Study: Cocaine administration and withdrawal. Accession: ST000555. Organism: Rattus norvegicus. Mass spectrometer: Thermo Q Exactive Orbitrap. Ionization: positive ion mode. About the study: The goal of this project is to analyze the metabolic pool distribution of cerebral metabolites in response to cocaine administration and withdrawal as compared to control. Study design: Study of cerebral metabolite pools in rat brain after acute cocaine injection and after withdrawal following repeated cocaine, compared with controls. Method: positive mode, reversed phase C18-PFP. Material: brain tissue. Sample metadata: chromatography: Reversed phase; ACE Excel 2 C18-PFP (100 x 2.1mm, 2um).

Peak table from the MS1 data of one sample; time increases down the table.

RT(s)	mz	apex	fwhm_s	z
153	277.2	3.5e4	3	-
153	560.0	3.3e4	4	-
153	381.1	3.2e4	2	-
153	272.1	3.1e4	3	-
153	586.9	3.1e4	3	-
153	797.1	3.0e4	3	-
153	167.3	1.4e5	2	-
153	597.7	1.3e5	3	-
153	577.9	9.8e4	2	-
153	584.1	7.4e4	3	-
153	575.9	7.2e4	2	-
153	351.2	6.3e4	4	-
153	544.6	6.0e4	2	-
153	648.4	5.9e4	3	-
153	585.0	5.7e4	2	-
153	658.5	5.5e4	4	-
153	552.5	5.1e4	2	1
153	447.5	5.0e4	4	-
153	442.4	3.6e4	3	-
153	572.0	3.6e4	3	-
153	728.7	3.4e4	3	-
153	380.3	3.1e4	3	-
153	707.4	2.9e4	3	-
153	597.4	1.2e5	3	-
153	575.0	1.1e5	2	-
153	390.2	1.0e5	3	-
153	577.0	8.8e4	2	-
153	658.3	8.7e4	3	-
153	560.9	7.0e4	2	1
153	600.5	6.9e4	2	-
153	592.2	6.4e4	4	-
153	374.1	5.1e4	4	-
153	350.6	4.6e4	3	-
153	580.0	4.4e4	2	-
153	581.9	4.4e4	2	-
153	245.1	3.8e4	3	-
153	612.0	3.7e4	3	-
153	419.2	3.3e4	3	-
153	719.2	3.2e4	3	-
153	776.5	3.1e4	3	-
153	625.4	3.0e4	3	-
153	386.7	3.0e4	3	-
153	501.4	2.9e4	4	-
153	407.2	2.9e4	3	-
154	110.2	1.4e5	2	-
154	596.3	1.2e5	3	-
154	373.3	1.1e5	3	-
154	367.3	8.8e4	2	-
154	803.3	8.1e4	2	-
154	607.1	6.6e4	4	-
154	774.6	6.2e4	3	-
154	601.5	5.9e4	4	1
154	315.9	5.5e4	2	-
154	593.1	5.5e4	5	-
154	696.1	5.2e4	2	1
154	657.6	4.8e4	4	-
154	734.2	4.7e4	3	-
154	843.0	4.3e4	3	-
154	757.0	3.5e4	2	-
154	594.1	3.4e4	3	-
154	423.1	3.1e4	2	-
154	393.3	2.9e4	5	-
154	828.8	2.9e4	4	1
154	444.1	8.6e4	4	-
154	606.0	7.3e4	3	-
154	606.8	6.1e4	4	-
154	724.7	6.1e4	2	-
154	302.1	5.9e4	3	-
154	723.6	4.9e4	2	-
154	616.9	4.4e4	3	1
154	446.0	4.3e4	5	-
154	626.4	3.8e4	5	-
154	657.0	3.7e4	4	-
154	605.0	3.5e4	4	-
154	608.7	3.4e4	3	-
154	523.9	3.4e4	2	-
154	287.1	3.3e4	4	-
154	630.9	3.2e4	4	-
154	661.6	2.9e4	2	-
155	767.8	6.6e4	2	1
155	667.8	3.9e4	2	1
155	483.3	3.8e4	4	-
155	217.1	1.0e5	2	-
155	512.6	8.1e4	3	-
155	341.4	6.3e4	2	-
155	768.2	5.8e4	3	-
155	817.4	5.0e4	3	-
155	218.1	4.0e4	3	-
155	563.1	3.2e4	4	-
155	399.0	1.0e5	3	-
155	318.2	4.7e4	2	-
155	291.3	4.0e4	2	-
155	777.6	4.0e4	4	-
155	564.1	3.7e4	3	-
155	498.9	3.5e4	4	-
155	499.4	3.1e4	5	-
155	854.3	2.8e4	4	1
156	195.1	8.8e4	6	-
156	532.2	5.1e4	4	-
156	305.3	3.5e4	3	-
156	557.5	2.9e4	4	-
156	531.5	9.7e4	3	-
156	802.9	6.4e4	4	-
156	424.3	5.5e4	3	-
156	648.7	3.8e4	3	1
156	501.0	3.0e4	5	-
156	702.2	2.9e4	2	-
157	480.7	1.0e5	3	-
157	432.4	9.0e4	2	1
157	947.4	8.2e4	2	-
157	648.0	5.1e4	5	-
157	242.3	4.0e4	2	-
157	908.7	3.5e4	5	-
157	158.2	3.2e4	3	-
157	193.3	2.9e4	5	-
157	607.6	3.3e4	6	-
157	569.6	3.2e4	2	-
158	454.0	6.2e4	2	-
158	486.2	3.2e4	3	-
158	509.4	3.2e4	2	-
158	320.9	3.1e4	3	-
158	717.6	1.3e5	4	-
158	755.4	7.1e4	3	-
158	663.6	5.7e4	2	-
158	311.2	5.7e4	2	-
158	403.9	4.7e4	5	-
158	95.5	4.6e4	6	-
158	312.3	3.5e4	2	-
158	502.1	2.9e4	4	-
158	439.6	2.8e4	4	-
158	717.4	1.2e5	3	-
158	956.2	8.6e4	2	1
158	327.2	4.7e4	2	-
158	453.6	4.5e4	6	-
158	719.7	4.3e4	3	-
158	349.4	3.2e4	3	-
158	949.1	3.2e4	4	-
158	530.7	2.8e4	4	-
159	720.1	9.4e4	2	-
159	295.1	7.7e4	2	1
159	712.0	7.5e4	3	-
159	534.0	7.4e4	2	-
159	899.8	6.8e4	2	-
159	623.5	6.4e4	2	-
159	514.9	6.2e4	2	1
159	333.1	6.0e4	2	1
159	534.6	5.2e4	2	-
159	691.3	4.6e4	3	-
159	911.2	4.1e4	4	-
159	582.2	3.8e4	4	-
159	725.1	1.1e5	2	1
159	834.7	1.1e5	3	-
159	580.3	1.1e5	2	1
159	568.5	1.0e5	2	-
159	622.9	9.5e4	2	-
159	524.1	6.5e4	6	-
159	467.5	6.0e4	2	-
159	468.5	4.6e4	1	1
159	775.5	4.0e4	2	1
159	966.4	3.9e4	3	-
159	503.8	3.7e4	4	-
159	614.9	3.2e4	3	-
159	410.3	3.0e4	2	1
159	671.1	1.1e5	3	1
159	209.1	1.1e5	2	-
159	627.5	1.0e5	3	-
159	375.1	6.7e4	2	-
159	503.4	3.7e4	2	-
159	588.4	3.2e4	3	-
160	523.6	8.2e4	2	-
160	766.0	5.0e4	3	-
160	651.7	4.2e4	3	-
160	511.2	2.9e4	4	-
160	181.1	1.0e5	10	-
160	502.5	6.1e4	2	-
160	835.7	3.6e4	2	-
160	250.4	3.4e4	3	-
160	758.4	3.0e4	4	-
160	125.2	3.0e4	8	-
161	568.9	9.5e4	1	-
161	757.7	4.9e4	2	-
161	756.8	3.7e4	2	-
161	161.1	3.2e4	8	-
161	273.1	3.0e4	2	-
161	488.6	7.3e4	2	-
161	709.1	4.2e4	2	-
161	836.5	3.3e4	4	-
161	666.1	3.0e4	5	-
161	565.7	2.9e4	10	-
161	650.9	5.7e4	4	-
161	144.4	4.3e4	3	-
161	451.2	4.3e4	3	-
161	657.3	4.1e4	3	-
162	644.2	6.1e4	2	-
162	997.7	4.1e4	2	-
162	183.0	7.7e4	2	-
162	350.4	7.6e4	2	-
162	610.1	5.2e4	3	-
162	212.2	5.2e4	6	-
162	715.8	5.0e4	4	-
162	260.1	3.8e4	4	-
162	404.3	3.5e4	4	-
162	231.1	3.1e4	4	-
163	723.8	9.7e4	2	1
163	587.9	7.3e4	1	-
163	345.3	6.6e4	3	-
163	231.6	6.5e4	2	-
163	313.1	5.0e4	4	-
163	824.8	4.6e4	2	-
163	346.0	3.9e4	3	-
163	901.0	3.9e4	3	-
163	369.9	3.6e4	3	-
163	315.3	2.8e4	5	-
163	347.9	1.1e5	2	1
163	156.2	9.5e4	2	-
163	367.9	8.9e4	3	-
163	243.2	8.8e4	4	1
163	351.0	7.3e4	2	-
163	722.7	6.5e4	2	-
163	369.4	5.8e4	3	-
163	994.1	5.1e4	3	-
163	716.2	4.5e4	4	-
163	384.1	4.1e4	3	-
163	978.1	4.0e4	3	-
163	642.0	3.8e4	2	-
163	724.5	3.5e4	4	-
163	562.7	3.4e4	5	-
163	617.5	3.3e4	6	-
163	597.8	4.5e4	2	-
163	770.2	4.1e4	4	-
163	613.7	3.7e4	3	-
163	352.1	3.7e4	2	-
163	353.0	3.6e4	2	-
163	607.9	3.3e4	3	-
163	854.7	3.1e4	4	-
163	899.4	3.0e4	5	-
164	466.4	6.7e4	2	-
164	948.2	3.4e4	2	-
164	931.3	8.3e4	3	-
164	577.0	8.1e4	2	-
164	573.7	6.9e4	2	-
164	571.8	4.8e4	4	-
164	836.9	4.3e4	4	-
164	949.4	3.4e4	3	-
164	801.3	2.8e4	4	-
165	647.9	8.3e4	2	-
165	267.2	4.7e4	4	-
165	837.2	4.1e4	4	-
165	557.7	3.7e4	3	-
165	736.2	3.0e4	6	-
165	438.0	1.2e5	2	-
165	947.1	5.4e4	3	-
165	790.0	4.9e4	4	-
165	697.2	4.7e4	3	-
165	896.4	3.6e4	2	-
165	665.9	3.1e4	7	-
165	661.9	3.1e4	3	-
165	708.1	3.1e4	8	-
165	518.6	2.9e4	5	-
165	667.4	2.8e4	4	-
165	815.1	7.1e4	2	-
165	648.5	5.3e4	4	-
165	662.7	5.3e4	2	-
165	882.1	5.3e4	2	1
165	543.6	5.0e4	1	-
165	197.0	4.5e4	10	-
165	892.3	4.2e4	5	1
165	179.3	3.9e4	6	-
165	341.4	3.8e4	3	-
165	527.4	3.8e4	3	-
165	332.1	3.5e4	4	-
165	887.6	3.4e4	3	-
165	349.3	3.0e4	4	-
165	585.0	2.9e4	3	1
166	495.7	1.1e5	3	-
166	672.4	6.0e4	4	-
166	536.2	4.6e4	3	-
166	835.5	4.5e4	2	-
166	563.4	4.1e4	2	1
166	334.2	4.0e4	2	-
166	618.6	3.7e4	4	-
166	731.1	3.2e4	4	-
166	590.7	3.2e4	4	-
166	756.8	3.1e4	5	-
166	435.2	3.0e4	2	-
166	339.3	2.8e4	3	-
166	660.2	5.5e4	3	1
166	567.5	2.8e4	4	-
167	495.4	6.0e4	3	-
167	240.2	4.2e4	2	-
167	622.5	3.6e4	4	-
167	304.3	3.2e4	3	-
167	618.0	2.9e4	5	-
167	238.1	1.1e5	2	1
167	186.1	1.0e5	12	-
167	323.2	8.5e4	2	1
167	161.1	6.2e4	4	-
167	301.2	4.6e4	4	-
167	595.4	3.1e4	6	-
167	178.1	9.6e4	2	-
167	149.1	9.2e4	10	-
167	743.8	5.2e4	2	-
167	928.1	4.9e4	2	-
167	537.2	4.3e4	5	-
167	212.9	3.7e4	4	-
167	630.0	3.3e4	4	-
167	697.7	3.1e4	3	-
168	591.6	7.8e4	2	-
168	619.6	5.7e4	2	-
168	745.3	5.4e4	4	-
168	531.5	5.0e4	3	-
168	321.4	4.5e4	3	-
168	935.7	2.9e4	3	-
168	493.5	1.3e5	3	1
168	742.9	6.6e4	2	-
168	563.6	6.0e4	4	-
168	664.8	5.1e4	3	-
168	371.2	5.0e4	3	-
168	751.0	4.8e4	3	1
168	755.9	3.9e4	2	-
168	650.7	2.9e4	3	-
169	739.3	1.3e5	2	-
169	803.5	9.7e4	2	1
169	975.2	4.7e4	2	-
169	741.9	4.3e4	4	-
169	451.2	3.9e4	3	-
169	982.5	3.5e4	2	-
169	993.9	3.5e4	2	-
169	402.3	3.3e4	2	-
169	709.7	3.1e4	6	-
169	882.0	3.1e4	2	-
169	764.7	2.9e4	3	-
169	492.3	1.4e5	3	-
169	652.2	1.1e5	5	-
169	96.0	1.0e5	3	-
169	873.8	8.8e4	4	-
169	727.8	8.4e4	3	-
169	257.2	5.7e4	2	-
169	974.7	4.4e4	3	-
169	884.4	4.0e4	3	-
169	614.7	3.2e4	4	-
169	604.6	3.0e4	3	-
169	702.2	3.0e4	4	-
169	727.3	1.2e5	2	-
169	874.3	9.6e4	3	-
169	896.8	8.5e4	4	-
169	340.3	7.1e4	3	-
169	545.8	6.5e4	2	-
169	648.1	6.4e4	4	-
169	162.0	5.6e4	11	-
169	430.3	5.6e4	2	-
169	980.4	5.5e4	1	-
169	872.7	5.4e4	4	-
169	841.6	4.1e4	3	-
169	454.4	4.1e4	3	-
169	835.3	4.1e4	7	-
169	665.4	3.8e4	4	-
169	244.2	3.7e4	2	-
169	989.8	3.7e4	6	-
169	486.3	3.7e4	2	-
169	978.0	3.0e4	4	-
169	555.6	2.9e4	6	-
169	408.4	2.8e4	3	-
170	679.3	1.3e5	3	-
170	492.1	1.0e5	3	-
170	524.1	8.6e4	3	-
170	561.5	6.7e4	3	1
170	574.7	6.7e4	2	-
170	271.2	5.8e4	2	-
170	867.9	5.7e4	5	1
170	216.0	5.2e4	2	-
170	538.5	4.4e4	4	-
170	237.2	3.9e4	2	-
170	333.3	3.9e4	3	-
170	732.9	3.3e4	6	-
170	520.8	3.0e4	6	-
170	733.6	2.9e4	3	-
170	767.9	2.9e4	4	-
170	634.8	1.2e5	2	-
170	868.4	6.6e4	5	-
170	532.8	6.0e4	4	-
170	610.1	5.5e4	3	-
170	694.6	5.0e4	3	-
170	605.2	4.5e4	4	-
170	194.3	3.6e4	7	-
171	339.3	1.2e5	3	-
171	532.4	5.6e4	5	-
171	852.6	4.1e4	6	-
171	770.9	4.0e4	4	1
171	806.3	3.8e4	2	-
171	276.1	3.6e4	2	-
171	881.5	3.5e4	3	-
171	478.9	2.9e4	2	-
171	399.3	6.9e4	2	1
171	475.9	6.3e4	2	-
171	774.9	5.7e4	2	-
171	447.2	4.6e4	2	-
171	891.9	4.4e4	4	-
171	637.7	2.9e4	6	-
171	576.2	2.9e4	3	-
